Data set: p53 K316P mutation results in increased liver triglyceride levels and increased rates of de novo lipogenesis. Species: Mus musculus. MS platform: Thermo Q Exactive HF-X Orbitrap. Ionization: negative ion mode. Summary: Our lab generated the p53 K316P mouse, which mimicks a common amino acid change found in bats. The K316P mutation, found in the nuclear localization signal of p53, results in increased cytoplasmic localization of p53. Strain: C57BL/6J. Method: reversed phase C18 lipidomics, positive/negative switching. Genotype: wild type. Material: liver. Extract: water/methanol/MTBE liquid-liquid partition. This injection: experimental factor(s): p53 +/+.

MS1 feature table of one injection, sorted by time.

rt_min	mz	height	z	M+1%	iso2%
12.59	666.642	4.5e6	1	48	8
12.59	712.648	2.8e6	1	50	-
12.59	658.595	2.8e6	1	42	31
12.59	622.616	2.7e6	1	52	-
12.59	702.619	2.5e6	1	44	30
12.66	680.622	3.4e7	1	46	12
12.66	634.616	2.2e7	1	43	10
12.66	670.593	1.2e7	1	44	37
12.66	697.612	3.2e6	1	50	12
12.66	748.609	1.8e6	1	47	-
12.84	887.724	2.8e6	1	57	16
12.84	827.703	1.7e6	1	47	15
12.87	794.623	2.6e6	1	58	18
12.91	694.637	9.4e7	1	47	13
12.91	648.631	6.1e7	1	46	11
12.91	684.608	1.6e7	1	50	36
12.91	711.627	3.9e6	1	43	13
12.91	1351.180	2.8e6	1	107	53
12.91	392.390	2.5e6	1	30	-
12.91	762.624	1.9e6	1	57	-
12.91	793.555	1.7e6	1	52	18
12.98	1419.936	5.7e6	1	97	-
13.02	1445.952	4.1e7	1	88	-
13.02	1467.933	8.5e6	1	94	-
13.02	1470.952	3.8e6	-	-	-
13.02	1535.922	2.0e6	1	93	-
13.05	1495.968	3.0e7	1	96	48
13.07	1517.950	6.5e6	1	101	49
13.07	696.653	3.4e6	1	45	11
13.12	1433.952	2.6e6	1	88	37
13.14	708.653	2.1e6	1	47	-
13.14	1520.964	2.1e6	1	93	-
13.16	1498.982	8.1e6	-	-	-
13.16	1493.949	7.9e6	1	96	-
13.18	1471.963	3.7e7	1	88	-
13.18	1443.933	8.7e6	1	87	-
13.18	1511.920	1.7e6	1	74	-
13.21	1421.950	6.7e7	1	90	41
13.21	1395.933	8.0e6	1	91	33
13.25	1447.967	7.1e8	1	89	43
